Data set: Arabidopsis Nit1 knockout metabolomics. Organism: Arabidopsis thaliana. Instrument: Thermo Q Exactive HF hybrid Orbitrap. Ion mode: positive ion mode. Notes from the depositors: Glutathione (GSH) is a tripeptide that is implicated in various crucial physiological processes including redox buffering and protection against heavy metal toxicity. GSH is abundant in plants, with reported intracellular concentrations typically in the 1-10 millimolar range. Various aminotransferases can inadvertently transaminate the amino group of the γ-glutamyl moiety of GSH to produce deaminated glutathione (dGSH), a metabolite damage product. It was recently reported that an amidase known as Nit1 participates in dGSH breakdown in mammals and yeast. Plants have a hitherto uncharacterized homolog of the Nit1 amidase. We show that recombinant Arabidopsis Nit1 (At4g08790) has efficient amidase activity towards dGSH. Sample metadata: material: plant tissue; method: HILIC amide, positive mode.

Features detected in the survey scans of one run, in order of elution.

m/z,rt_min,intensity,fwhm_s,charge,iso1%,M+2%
288.1444,2.66,3.1e6,7,1,13,7
123.0917,2.66,1.8e6,3,-,-,-
147.0951,2.66,1.7e6,2,-,-,-
223.1331,2.68,4.4e6,12,-,-,-
116.0707,2.68,3.4e6,4,-,-,-
135.0917,2.68,2.0e6,4,1,11,-
221.1174,2.68,1.1e6,7,1,15,-
163.0754,2.69,1.0e6,4,-,-,-
418.2075,2.70,6.2e6,6,1,25,-
103.0577,2.70,3.6e6,6,-,-,-
364.0877,2.70,3.0e6,12,-,-,-
280.1030,2.70,1.8e6,18,-,-,-
266.1600,2.70,1.5e6,6,1,10,-
152.1071,2.70,1.4e6,3,-,-,-
181.0860,2.70,1.1e6,5,-,-,-
239.1280,2.70,1.0e6,6,1,14,-
352.1505,2.71,2.8e6,7,1,16,-
80.1342,2.71,2.6e6,2,-,-,-
132.0656,2.71,1.8e6,5,-,-,-
114.0551,2.71,1.7e6,5,-,-,-
188.1184,2.71,1.5e6,2,-,-,-
100.0758,2.72,7.9e6,4,-,-,-
141.0005,2.74,1.8e6,30,-,-,-
100.0758,2.75,8.2e6,3,-,-,-
88.1122,2.75,4.2e6,3,1,7,-
156.1384,2.75,1.8e6,3,1,15,-
347.0613,2.77,1.3e6,9,-,-,-
118.1227,2.78,8.3e6,3,1,7,-
114.1279,2.78,5.0e6,3,1,13,-
111.0918,2.78,2.6e6,7,-,-,-
100.0758,2.80,7.6e6,3,-,-,-
109.0761,2.80,2.8e6,2,-,-,-
132.1383,2.80,2.3e6,3,-,-,-
221.1286,2.80,1.9e6,3,-,-,-
124.0870,2.80,1.2e6,11,-,-,-
409.1109,2.81,6.4e6,7,1,19,-
432.1867,2.81,5.6e6,7,1,19,-
119.0493,2.81,3.8e6,6,-,-,-
91.0543,2.81,3.2e6,7,-,-,-
325.1073,2.81,2.3e6,5,-,-,-
